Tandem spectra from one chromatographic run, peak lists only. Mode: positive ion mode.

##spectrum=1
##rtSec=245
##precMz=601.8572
209.1383 -> 999 | 262.1374 -> 858 |
282.9753 -> 805 | 312.1957 -> 776 |
324.2154 -> 716 | 327.1343 -> 596 |
337.0216 -> 567 | 371.1317 -> 619 |
385.1699 -> 612 | 439.0440 -> 671 |
444.1381 -> 679 | 500.0557 -> 827 |
503.1148 -> 656 | 516.2335 -> 664
$$$$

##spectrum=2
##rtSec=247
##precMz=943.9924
347.0185 -> 84 | 403.1928 -> 87 |
424.9647 -> 81 | 442.4782 -> 88 |
551.0161 -> 110 | 573.6608 -> 126 |
608.4833 -> 116 | 642.9782 -> 105 |
661.4955 -> 89 | 665.2806 -> 87 |
757.3638 -> 83 | 866.9158 -> 107 |
890.4830 -> 88 | 943.9927 -> 999
$$$$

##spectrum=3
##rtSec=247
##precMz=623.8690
239.1673 -> 116 | 257.0807 -> 109 |
287.1391 -> 100 | 289.0491 -> 91 |
314.1663 -> 109 | 353.2238 -> 145 |
356.1016 -> 135 | 391.1366 -> 103 |
395.2023 -> 119 | 413.1259 -> 145 |
481.3654 -> 92 | 504.8771 -> 96 |
585.1674 -> 102 | 622.0318 -> 999
$$$$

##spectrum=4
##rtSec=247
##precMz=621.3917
175.0890 -> 853 | 177.1121 -> 999 |
213.0872 -> 799 | 345.1102 -> 639 |
361.0106 -> 599 | 389.1377 -> 766 |
397.2395 -> 806 | 424.8304 -> 726 |
460.1143 -> 679 | 480.9967 -> 719 |
586.5357 -> 766 | 589.3370 -> 972 |
603.3109 -> 619 | 619.3118 -> 639
$$$$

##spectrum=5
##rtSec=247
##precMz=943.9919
337.1991 -> 79 | 389.1323 -> 111 |
415.0677 -> 93 | 424.4596 -> 105 |
424.4992 -> 99 | 480.9727 -> 85 |
498.4911 -> 85 | 507.5009 -> 143 |
541.1068 -> 89 | 557.7625 -> 97 |
604.6874 -> 80 | 633.2021 -> 77 |
684.6186 -> 85 | 943.9883 -> 999
$$$$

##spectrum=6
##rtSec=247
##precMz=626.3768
203.1212 -> 659 | 283.1752 -> 659 |
297.0435 -> 724 | 306.0543 -> 999 |
312.0971 -> 825 | 343.0892 -> 724 |
343.1460 -> 709 | 360.9764 -> 724 |
467.1844 -> 948 | 503.1335 -> 919 |
524.1992 -> 934 | 580.2107 -> 717 |
580.2857 -> 905 | 624.3460 -> 673
$$$$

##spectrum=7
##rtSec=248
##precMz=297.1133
166.0641 -> 102 | 180.0704 -> 17 |
195.0652 -> 11 | 198.1783 -> 12 |
199.1143 -> 19 | 207.1099 -> 16 |
216.0849 -> 14 | 219.0034 -> 16 |
221.0130 -> 19 | 232.0622 -> 11 |
233.0923 -> 13 | 265.0987 -> 15 |
294.1542 -> 11 | 297.1133 -> 999
$$$$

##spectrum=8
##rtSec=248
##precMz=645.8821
177.1094 -> 710 | 199.1197 -> 380 |
213.0924 -> 768 | 221.1404 -> 999 |
249.0484 -> 365 | 309.1871 -> 656 |
312.1922 -> 824 | 317.2032 -> 365 |
389.7138 -> 368 | 405.4868 -> 323 |
500.1786 -> 323 | 502.3943 -> 418 |
525.2865 -> 552 | 627.3203 -> 384
$$$$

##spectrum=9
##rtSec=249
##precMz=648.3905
177.1151 -> 450 | 178.1132 -> 429 |
221.1407 -> 423 | 312.1967 -> 890 |
313.2050 -> 999 | 351.0697 -> 365 |
354.0516 -> 409 | 391.1646 -> 365 |
392.1938 -> 460 | 405.0692 -> 395 |
566.9752 -> 409 | 579.9438 -> 429 |
645.3422 -> 454 | 646.3510 -> 549
$$$$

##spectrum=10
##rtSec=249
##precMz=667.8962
177.0582 -> 253 | 177.1064 -> 451 |
188.0984 -> 246 | 221.1384 -> 589 |
221.1638 -> 253 | 232.1270 -> 539 |
265.1640 -> 371 | 312.1968 -> 810 |
324.2166 -> 295 | 333.0892 -> 327 |
435.2153 -> 272 | 449.4902 -> 276 |
473.2741 -> 999 | 514.0616 -> 281
$$$$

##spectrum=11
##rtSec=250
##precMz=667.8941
166.0874 -> 502 | 213.0930 -> 477 |
218.1074 -> 541 | 272.9145 -> 561 |
277.1671 -> 507 | 287.1485 -> 999 |
312.1960 -> 777 | 327.2080 -> 468 |
360.1817 -> 581 | 391.2039 -> 502 |
418.0447 -> 522 | 441.2662 -> 497 |
443.2116 -> 477 | 575.1097 -> 502
$$$$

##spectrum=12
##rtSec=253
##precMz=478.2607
197.0962 -> 138 | 218.1508 -> 468 |
225.0918 -> 158 | 233.0666 -> 135 |
236.1718 -> 134 | 237.0913 -> 303 |
271.0944 -> 158 | 324.1956 -> 185 |
343.1336 -> 999 | 344.1336 -> 199 |
354.2056 -> 202 | 372.1903 -> 142 |
395.2222 -> 133 | 424.2020 -> 206
$$$$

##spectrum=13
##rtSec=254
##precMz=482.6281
177.1106 -> 155 | 178.0753 -> 168 |
198.1018 -> 225 | 225.0871 -> 496 |
249.1478 -> 156 | 254.1207 -> 175 |
324.1958 -> 999 | 325.1970 -> 330 |
349.1906 -> 345 | 365.1921 -> 168 |
369.0062 -> 169 | 374.1794 -> 311 |
376.1764 -> 156 | 419.2286 -> 163
$$$$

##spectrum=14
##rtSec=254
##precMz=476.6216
206.1535 -> 496 | 218.1585 -> 999 |
225.0900 -> 979 | 239.0711 -> 323 |
270.1553 -> 333 | 324.1973 -> 854 |
331.1306 -> 426 | 343.1306 -> 711 |
354.2095 -> 681 | 359.1315 -> 623 |
361.1397 -> 714 | 373.1780 -> 326 |
431.2365 -> 320 | 460.2480 -> 836
$$$$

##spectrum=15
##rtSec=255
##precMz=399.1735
182.9559 -> 80 | 197.0991 -> 155 |
226.0692 -> 198 | 236.0677 -> 75 |
237.0878 -> 96 | 239.0410 -> 117 |
254.0621 -> 393 | 264.0488 -> 113 |
282.0569 -> 999 | 283.0587 -> 116 |
300.0688 -> 91 | 309.0900 -> 77 |
318.0092 -> 83 | 381.1658 -> 214
$$$$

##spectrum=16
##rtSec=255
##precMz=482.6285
195.1215 -> 134 | 225.0899 -> 317 |
226.0991 -> 310 | 283.1514 -> 243 |
324.1931 -> 999 | 325.2033 -> 338 |
326.2051 -> 164 | 344.1422 -> 137 |
357.1913 -> 246 | 373.1729 -> 760 |
374.1785 -> 882 | 375.1887 -> 272 |
376.1709 -> 130 | 381.1616 -> 150
$$$$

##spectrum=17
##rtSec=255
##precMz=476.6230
209.0983 -> 188 | 218.1541 -> 172 |
225.0914 -> 999 | 237.0884 -> 295 |
324.1957 -> 593 | 331.1313 -> 145 |
343.1375 -> 266 | 354.2069 -> 452 |
357.1947 -> 154 | 372.2228 -> 151 |
374.1771 -> 144 | 459.2383 -> 145 |
460.2509 -> 449 | 461.2648 -> 164
$$$$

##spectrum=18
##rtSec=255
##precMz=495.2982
237.0919 -> 999 | 238.1473 -> 743 |
249.0347 -> 699 | 275.9744 -> 751 |
295.0960 -> 729 | 311.1381 -> 856 |
317.1463 -> 804 | 344.1425 -> 736 |
350.1277 -> 931 | 361.1369 -> 811 |
394.2257 -> 856 | 443.0804 -> 871 |
451.5021 -> 736 | 463.1793 -> 811
$$$$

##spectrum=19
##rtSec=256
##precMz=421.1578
178.0789 -> 50 | 179.0832 -> 44 |
182.0710 -> 40 | 197.0950 -> 306 |
198.0988 -> 78 | 225.0904 -> 999 |
226.0958 -> 94 | 270.0574 -> 124 |
270.1487 -> 49 | 324.1950 -> 53 |
376.0995 -> 133
$$$$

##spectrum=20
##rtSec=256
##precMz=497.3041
171.1148 -> 376 | 209.0634 -> 404 |
279.0410 -> 441 | 331.1387 -> 612 |
334.1735 -> 410 | 350.1996 -> 404 |
353.1619 -> 407 | 393.2103 -> 455 |
403.0646 -> 630 | 405.1018 -> 517 |
413.1883 -> 380 | 437.1786 -> 999 |
447.2495 -> 441 | 463.2433 -> 534
$$$$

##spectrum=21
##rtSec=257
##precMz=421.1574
179.0847 -> 47 | 182.0756 -> 44 |
197.0964 -> 453 | 198.1004 -> 66 |
225.0912 -> 999 | 226.0937 -> 120 |
270.0571 -> 250 | 376.1000 -> 169 |
377.1033 -> 50
$$$$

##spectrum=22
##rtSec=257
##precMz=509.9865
177.1114 -> 459 | 225.0963 -> 472 |
254.9258 -> 431 | 281.1746 -> 427 |
313.2002 -> 440 | 377.4656 -> 854 |
385.9701 -> 527 | 386.4758 -> 954 |
391.1619 -> 431 | 424.4759 -> 999 |
435.2155 -> 631 | 437.2479 -> 708 |
442.4887 -> 854 | 448.1450 -> 436
$$$$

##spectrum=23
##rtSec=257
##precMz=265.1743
193.1107 -> 136 | 202.1047 -> 104 |
210.0685 -> 109 | 219.0809 -> 109 |
225.0882 -> 371 | 225.1195 -> 134 |
226.0940 -> 300 | 231.1059 -> 555 |
232.0265 -> 164 | 232.1124 -> 148 |
234.1300 -> 223 | 237.0890 -> 136 |
246.1283 -> 999 | 247.1268 -> 138
$$$$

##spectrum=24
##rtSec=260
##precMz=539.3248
177.1114 -> 999 | 188.1069 -> 837 |
221.1494 -> 788 | 225.0895 -> 859 |
233.1214 -> 802 | 258.7960 -> 725 |
261.0427 -> 830 | 269.1150 -> 816 |
276.1505 -> 711 | 359.1942 -> 851 |
435.2222 -> 936 | 437.1659 -> 872 |
505.2859 -> 908 | 525.2841 -> 943
$$$$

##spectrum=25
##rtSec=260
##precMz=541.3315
175.0957 -> 278 | 225.0896 -> 343 |
239.1447 -> 299 | 259.1301 -> 289 |
309.1970 -> 276 | 310.0525 -> 999 |
311.0576 -> 473 | 393.2125 -> 403 |
404.4953 -> 328 | 419.0948 -> 307 |
419.2162 -> 585 | 437.1705 -> 377 |
481.2594 -> 518 | 491.2726 -> 281
$$$$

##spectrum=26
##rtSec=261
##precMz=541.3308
238.0932 -> 297 | 241.1234 -> 231 |
251.0743 -> 358 | 255.0512 -> 208 |
283.0601 -> 220 | 304.1898 -> 216 |
309.3229 -> 229 | 310.0533 -> 999 |
310.1923 -> 225 | 324.0520 -> 290 |
373.1454 -> 229 | 398.1809 -> 220 |
442.4706 -> 245 | 449.1850 -> 307
$$$$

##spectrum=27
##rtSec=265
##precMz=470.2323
211.0751 -> 912 | 213.0896 -> 999 |
225.0909 -> 439 | 237.0903 -> 609 |
282.1469 -> 284 | 299.1369 -> 261 |
305.1161 -> 677 | 314.1097 -> 261 |
317.1171 -> 546 | 318.1266 -> 263 |
319.1323 -> 254 | 328.0993 -> 256 |
425.1753 -> 684 | 426.1795 -> 331
$$$$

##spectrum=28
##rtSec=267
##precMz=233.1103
178.0767 -> 18 | 194.0411 -> 24 |
203.0496 -> 30 | 206.1125 -> 24 |
218.1026 -> 14 | 218.1525 -> 11 |
219.1024 -> 42 | 225.0913 -> 20 |
233.1092 -> 999
$$$$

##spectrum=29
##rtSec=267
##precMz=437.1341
178.0810 -> 59 | 179.0842 -> 48 |
181.0639 -> 56 | 182.0682 -> 69 |
197.0945 -> 275 | 198.0977 -> 93 |
225.0902 -> 999 | 226.0928 -> 174 |
270.1496 -> 857 | 271.1518 -> 119 |
375.0882 -> 45 | 403.1501 -> 70
$$$$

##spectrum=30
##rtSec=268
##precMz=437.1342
179.0853 -> 136 | 197.0954 -> 685 |
197.1274 -> 79 | 198.0993 -> 170 |
225.0917 -> 999 | 226.0940 -> 198 |
234.1126 -> 81 | 255.0483 -> 80 |
255.1575 -> 73 | 270.1500 -> 919 |
271.1451 -> 81 | 324.1967 -> 101 |
336.0336 -> 73 | 343.1281 -> 84
$$$$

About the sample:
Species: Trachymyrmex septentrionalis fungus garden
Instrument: maXis
Method: C18 reversed phase, ESI, maXis Q-TOF
Material: fungus garden
Extract: dichloromethane/methanol
Dataset: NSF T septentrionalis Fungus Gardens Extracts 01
